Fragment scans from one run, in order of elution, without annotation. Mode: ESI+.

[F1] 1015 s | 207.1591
{"msms": [[55.0543, 10], [57.0701, 49], [89.0595, 100], [101.0964, 10], [133.0858, 9], [151.0976, 7], [171.8483, 6], [187.0092, 6]]}

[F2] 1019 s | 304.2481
{"msms": [[53.0027, 8], [55.0546, 15], [69.0699, 87], [71.0492, 2], [83.0857, 3], [111.1164, 100], [199.1691, 13]]}

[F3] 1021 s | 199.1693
{"msms": [[53.0024, 9], [55.0544, 13], [69.0700, 100], [111.1164, 64]]}

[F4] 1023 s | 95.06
{"msms": [[53.9977, 100], [54.0342, 46], [55.0760, 5], [68.0496, 14], [95.0601, 86]]}

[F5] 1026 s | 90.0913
{"msms": [[70.0649, 10], [72.0811, 100], [73.0839, 4], [90.0913, 50]]}

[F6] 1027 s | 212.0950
{"msms": [[53.0023, 2], [58.0653, 17], [59.0494, 3], [70.0649, 1], [72.0806, 12], [86.0960, 1], [88.0755, 4], [90.0915, 9], [123.0109, 13], [141.0211, 1], [166.0528, 1], [168.0689, 4], [212.0959, 100]]}

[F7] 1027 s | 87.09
{"msms": [[53.0390, 14], [58.0655, 5], [70.0650, 100], [87.0919, 13]]}

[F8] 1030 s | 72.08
{"msms": [[53.0389, 1], [55.0547, 32], [56.0498, 3], [57.0578, 17], [72.0810, 100]]}

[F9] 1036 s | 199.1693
{"msms": [[53.0023, 8], [55.0544, 17], [69.0700, 100], [71.0492, 2], [83.0858, 6], [111.1164, 69]]}

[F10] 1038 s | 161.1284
{"msms": [[72.0810, 100], [84.0809, 44], [144.1026, 24], [161.1296, 4]]}

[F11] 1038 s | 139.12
{"msms": [[56.9651, 100], [70.0649, 4], [98.0970, 5], [111.0919, 10], [134.8284, 2], [139.1229, 67]]}

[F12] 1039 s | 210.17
{"msms": [[59.0495, 100], [84.0810, 4], [96.8845, 3], [117.0918, 25], [118.9697, 4], [128.9541, 36], [130.9964, 4], [138.8373, 4], [138.9304, 4], [193.1425, 6], [201.2293, 5]]}

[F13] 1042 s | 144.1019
{"msms": [[55.0179, 1], [55.0547, 1], [56.0498, 1], [67.0544, 1], [72.0804, 3], [79.0540, 17], [81.0697, 42], [84.0810, 3], [91.0535, 1], [108.0805, 1], [109.0646, 16], [126.0917, 18], [127.0750, 2], [144.1013, 100]]}

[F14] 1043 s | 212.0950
{"msms": [[53.0023, 2], [58.0652, 14], [59.0493, 3], [70.0649, 1], [72.0806, 13], [88.0754, 3], [90.0914, 10], [123.0108, 13], [141.0210, 1], [168.0680, 4], [212.0958, 100]]}

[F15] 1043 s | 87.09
{"msms": [[53.0390, 11], [58.0656, 6], [70.0650, 100], [87.0920, 14]]}

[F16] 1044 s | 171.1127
{"msms": [[55.0547, 6], [57.0578, 10], [70.0649, 2], [72.0445, 34], [72.0810, 5], [83.0858, 10], [84.0810, 12], [89.0707, 13], [100.1115, 5], [108.0804, 14], [111.0919, 6], [117.8878, 3], [125.1075, 100], [126.0916, 2], [136.9346, 3], [154.0867, 3], [171.1131, 89]]}

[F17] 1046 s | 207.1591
{"msms": [[55.0547, 13], [57.0701, 51], [86.9126, 5], [89.0595, 100], [101.0964, 13], [133.0858, 14]]}

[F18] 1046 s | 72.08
{"msms": [[53.0389, 1], [55.0547, 32], [56.0498, 1], [57.0574, 16], [72.0810, 100]]}

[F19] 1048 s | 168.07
{"msms": [[58.0651, 6], [89.0596, 13], [95.0601, 9], [123.0108, 11], [151.0959, 8], [168.0698, 100]]}

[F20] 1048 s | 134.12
{"msms": [[60.0810, 14], [64.0492, 6], [72.0811, 100], [78.0783, 7], [134.1185, 50]]}

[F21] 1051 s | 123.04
{"msms": [[77.0089, 6], [80.0491, 11], [93.0530, 7], [100.0242, 25], [107.0730, 12], [108.0761, 100]]}

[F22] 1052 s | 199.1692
{"msms": [[53.0024, 8], [55.0547, 14], [69.0700, 100], [83.0851, 2], [111.1164, 58]]}

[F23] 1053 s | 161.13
{"msms": [[55.0543, 3], [72.0805, 100], [84.0809, 44], [144.1013, 16]]}

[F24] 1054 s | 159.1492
{"msms": [[55.0543, 23], [60.0809, 18], [70.0649, 8], [72.0444, 7], [72.0810, 24], [76.0923, 4], [76.9103, 4], [83.0492, 100], [83.0736, 4], [86.0831, 8], [86.0967, 6], [98.0960, 6], [100.0756, 69], [159.1499, 26]]}

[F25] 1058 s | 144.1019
{"msms": [[53.0389, 1], [55.0182, 1], [56.0497, 1], [67.0544, 2], [72.0804, 3], [79.0539, 15], [81.0697, 44], [91.0543, 1], [98.0601, 1], [109.0645, 19], [126.0916, 18], [127.0751, 4], [144.1012, 100]]}

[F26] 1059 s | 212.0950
{"msms": [[53.0023, 2], [58.0652, 15], [59.0495, 3], [70.0649, 1], [72.0806, 12], [88.0755, 4], [90.0915, 9], [123.0108, 12], [141.0210, 1], [168.0677, 4], [212.0957, 100]]}

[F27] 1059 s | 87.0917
{"msms": [[53.0390, 10], [58.0657, 7], [70.0650, 100], [87.0919, 15]]}

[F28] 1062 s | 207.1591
{"msms": [[55.0547, 9], [57.0701, 39], [89.0595, 100], [101.0964, 12], [122.9771, 6], [133.0858, 12], [151.0976, 7], [200.0084, 6]]}

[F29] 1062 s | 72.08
{"msms": [[53.0389, 1], [55.0547, 32], [56.0498, 2], [57.0574, 20], [72.0810, 100]]}

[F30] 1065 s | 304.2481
{"msms": [[53.0027, 6], [55.0544, 13], [69.0700, 78], [83.0858, 3], [111.1164, 100], [199.1684, 12]]}

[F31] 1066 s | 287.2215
{"msms": [[50.9506, 3], [53.0026, 6], [55.0543, 17], [69.0700, 100], [78.0652, 3], [111.1165, 98], [225.0247, 4]]}

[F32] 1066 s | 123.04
{"msms": [[54.9050, 4], [93.0530, 11], [100.0242, 7], [107.0730, 6], [108.0762, 100]]}

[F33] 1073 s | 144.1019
{"msms": [[53.0389, 1], [55.0179, 1], [56.0498, 1], [67.0544, 1], [72.0805, 2], [79.0539, 15], [80.0498, 1], [81.0697, 43], [98.0592, 1], [109.0646, 19], [126.0917, 16], [127.0750, 3], [144.1013, 100]]}

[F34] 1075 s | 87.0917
{"msms": [[53.0390, 13], [58.0655, 4], [70.0650, 100], [87.0918, 13]]}

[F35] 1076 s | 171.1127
{"msms": [[55.0547, 5], [57.0573, 9], [70.0649, 3], [72.0445, 25], [72.0804, 2], [83.0851, 3], [84.0809, 5], [89.0707, 9], [100.1115, 5], [108.0804, 5], [111.0919, 10], [125.1076, 100], [142.0865, 2], [171.1132, 76]]}

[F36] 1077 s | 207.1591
{"msms": [[55.0547, 13], [57.0700, 27], [80.9251, 5], [85.9031, 5], [89.0595, 100], [101.0964, 7], [107.0698, 6], [133.0859, 9], [151.0959, 10]]}

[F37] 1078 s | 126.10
{"msms": [[54.9050, 5], [68.0496, 10], [107.0625, 7], [109.0762, 100], [126.1024, 14]]}

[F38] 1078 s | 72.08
{"msms": [[53.0389, 1], [55.0548, 34], [56.0498, 1], [57.0574, 18], [72.0810, 100]]}

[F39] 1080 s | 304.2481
{"msms": [[53.0025, 6], [55.0544, 12], [69.0700, 78], [83.0851, 2], [111.1164, 100], [199.1682, 12]]}

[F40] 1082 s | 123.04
{"msms": [[74.0661, 11], [80.0498, 14], [81.0876, 9], [100.0241, 23], [108.0762, 100], [110.9854, 11], [118.0348, 18]]}

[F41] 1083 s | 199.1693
{"msms": [[53.0024, 12], [55.0544, 18], [69.0700, 100], [71.0492, 2], [83.0851, 6], [111.1164, 74]]}

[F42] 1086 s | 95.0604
{"msms": [[53.9977, 41], [54.0342, 28], [68.0496, 12], [95.0601, 100]]}

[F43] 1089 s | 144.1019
{"msms": [[55.0179, 1], [55.0543, 1], [56.0498, 2], [67.0544, 2], [72.0806, 3], [79.0540, 17], [81.0698, 37], [91.0543, 1], [98.0601, 1], [108.0805, 1], [109.0646, 17], [126.0917, 15], [127.0750, 3], [144.1013, 100]]}

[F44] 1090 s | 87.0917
{"msms": [[53.0390, 11], [58.0653, 6], [70.0650, 100], [87.0919, 16]]}

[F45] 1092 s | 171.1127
{"msms": [[55.0547, 5], [57.0578, 10], [64.0584, 2], [72.0445, 27], [72.0810, 4], [77.9384, 2], [78.0645, 2], [83.0858, 4], [84.0809, 6], [89.0707, 11], [100.1124, 3], [108.0815, 11], [111.0919, 12], [125.1074, 100], [126.0916, 3], [136.8647, 3], [171.1130, 89]]}

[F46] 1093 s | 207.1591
{"msms": [[53.9604, 6], [55.0547, 9], [57.0700, 26], [89.0595, 100], [101.0964, 14], [133.0859, 9], [151.0959, 9]]}

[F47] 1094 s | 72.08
{"msms": [[53.0389, 1], [55.0547, 34], [56.0497, 3], [57.0578, 16], [72.0810, 100]]}

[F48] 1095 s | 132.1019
{"msms": [[70.0649, 8], [72.0810, 5], [88.0761, 30], [100.0422, 4], [114.0911, 11], [116.8842, 5], [132.1022, 100]]}

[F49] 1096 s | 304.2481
{"msms": [[53.0024, 5], [55.0544, 11], [69.0700, 69], [83.0851, 2], [111.1164, 100], [199.1682, 12]]}

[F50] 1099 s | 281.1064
{"msms": [[109.0635, 48], [110.0707, 4], [113.0294, 21], [121.0394, 21], [126.0366, 4], [138.0663, 20], [144.0470, 100], [190.7839, 4]]}

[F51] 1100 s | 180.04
{"msms": [[53.0389, 2], [56.9652, 100], [74.9753, 2], [97.9911, 10], [105.0336, 12], [116.0024, 17], [134.0125, 2]]}

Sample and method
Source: Homo sapiens
Acquired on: Q Exactive
Sample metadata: material: urine; smoking: Smoker; extract: chloroform/methanol/water (1:3:1); clinical group: resistant hypertension patients; method: pHILIC, Q Exactive, positive mode MS/MS
Data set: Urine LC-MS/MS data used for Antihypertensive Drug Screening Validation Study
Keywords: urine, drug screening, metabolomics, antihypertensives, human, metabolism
